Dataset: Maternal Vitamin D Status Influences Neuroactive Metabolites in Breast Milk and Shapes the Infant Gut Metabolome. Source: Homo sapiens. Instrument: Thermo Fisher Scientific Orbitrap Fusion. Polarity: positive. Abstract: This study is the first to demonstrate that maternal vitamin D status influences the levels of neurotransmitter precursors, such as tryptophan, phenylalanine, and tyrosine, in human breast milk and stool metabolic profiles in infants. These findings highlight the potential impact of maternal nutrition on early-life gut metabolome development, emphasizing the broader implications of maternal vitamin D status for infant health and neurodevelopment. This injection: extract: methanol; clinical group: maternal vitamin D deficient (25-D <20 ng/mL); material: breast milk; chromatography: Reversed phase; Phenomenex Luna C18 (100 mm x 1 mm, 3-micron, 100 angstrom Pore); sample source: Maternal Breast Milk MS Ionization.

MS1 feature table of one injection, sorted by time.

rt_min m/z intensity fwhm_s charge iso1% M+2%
2.00 454.6195 1.2e4 34 - - -
2.01 513.2001 3.2e4 10 - - -
2.01 162.0761 1.2e4 17 - - -
2.02 202.1802 4.1e4 7 - - -
2.02 325.1272 3.3e4 11 - - -
2.02 472.2019 1.8e4 8 - - -
2.03 218.1387 3.4e4 5 - - -
2.03 488.3940 2.4e4 8 - - -
2.03 282.1196 1.8e4 7 - - -
2.03 163.0642 1.6e4 8 - - -
2.04 371.3444 1.8e4 18 - - -
2.04 148.0968 1.2e4 8 - - -
2.04 540.6378 1.2e4 6 - - -
2.05 625.6764 1.7e4 10 - - -
2.05 247.0466 1.6e4 13 - - -
2.05 398.1653 1.1e4 12 - - -
2.05 542.6426 6.7e4 13 1 36 -
2.05 615.6710 2.4e4 16 - - -
2.05 140.0818 2.2e4 18 - - -
2.05 362.1547 1.4e4 37 - - -
2.05 371.4012 1.4e4 61 - - -
2.06 430.1915 7.6e4 14 - - -
2.06 448.2020 5.6e4 15 - - -
2.06 443.6132 3.3e4 30 - - -
2.06 192.9794 3.3e4 31 - - -
2.06 372.1498 2.9e4 17 - - -
2.06 369.3192 1.5e4 7 - - -
2.06 203.5634 1.3e4 14 - - -
2.07 402.1603 4.9e4 19 1 21 -
2.07 416.1759 4.8e4 13 - - -
2.07 354.6096 2.8e4 16 - - -
2.07 544.1394 1.5e4 9 - - -
2.07 534.1571 1.3e4 9 - - -
2.08 117.1023 4.1e4 23 - - -
2.08 540.1426 2.2e4 9 - - -
2.08 229.0737 1.5e4 19 - - -
2.08 458.3834 1.4e4 48 - - -
2.08 383.0841 1.1e4 12 - - -
2.09 533.1542 7.1e4 16 2 50 -
2.09 237.0625 4.1e4 12 - - -
2.09 209.0305 1.7e4 25 - - -
2.09 163.0560 1.2e4 8 - - -
2.09 488.0817 5.6e4 16 1 16 -
2.09 615.1697 3.9e4 20 - - -
2.09 236.0434 3.0e4 25 - - -
2.09 191.9716 2.1e4 21 - - -
2.09 606.6846 1.3e4 11 - - -
2.09 163.0640 1.2e4 3 - - -
2.10 354.1082 7.9e4 14 1 13 -
2.10 211.5521 4.8e4 22 2 20 -
2.10 245.0487 4.4e4 23 - - -
2.10 369.0855 4.3e4 19 2 65 -
2.10 525.1654 4.2e4 13 - - -
2.10 366.1089 3.2e4 20 - - -
2.10 183.0501 2.6e4 21 - - -
2.10 113.0710 1.8e4 24 - - -
2.10 182.0336 1.6e4 26 - - -
2.10 234.9899 1.3e4 29 - - -
2.11 372.5823 3.2e4 15 2 64 -
2.11 371.2623 1.6e4 23 - - -
2.12 106.0864 3.0e4 28 - - -
2.13 246.0489 4.2e4 14 - - -
2.13 367.0816 2.4e4 20 - - -
2.13 211.5332 1.7e4 24 - - -
2.14 210.5330 8.7e4 31 2 17 -
2.14 199.0251 3.1e4 30 - - -
2.15 343.1070 1.6e4 9 - - -
2.15 104.0707 1.4e4 48 - - -
2.15 616.1680 1.3e4 26 - - -
2.16 372.0809 9.4e4 18 - - -
2.16 220.5385 7.1e4 29 2 20 -
2.16 606.1828 1.9e4 19 - - -
2.16 444.3679 1.6e4 30 - - -
2.17 321.2276 6.2e4 29 - - -
2.17 371.2890 1.8e4 6 - - -
2.17 198.9688 1.5e4 28 - - -
2.17 438.0456 1.2e4 15 - - -
2.17 614.1687 6.7e4 29 2 50 -
2.17 191.0389 6.6e4 23 - - -
2.17 200.0253 3.3e4 23 - - -
2.17 258.0059 2.0e4 19 - - -
2.17 191.0200 1.4e4 26 - - -
2.17 540.6430 1.4e4 12 - - -
2.18 396.0346 7.9e4 24 - - -
2.18 444.1122 4.1e4 19 - - -
2.18 527.1365 3.4e4 27 - - -
2.18 219.5383 2.9e4 27 - - -
2.18 414.3573 2.2e4 26 - - -
2.19 200.0442 4.0e4 22 - - -
2.19 446.3835 2.5e4 31 - - -
2.19 372.3026 2.0e4 12 - - -
2.20 409.2711 3.2e4 30 - - -
2.21 443.1116 9.9e4 29 - - -
2.21 190.0198 4.0e4 27 - - -
2.22 221.5362 2.9e4 27 - - -
2.23 371.3006 8.7e4 13 - - -
2.23 120.1019 3.0e4 30 - - -
2.23 272.0540 3.4e4 20 - - -
2.23 435.1254 2.7e4 23 - - -
2.23 150.0583 1.8e4 19 - - -
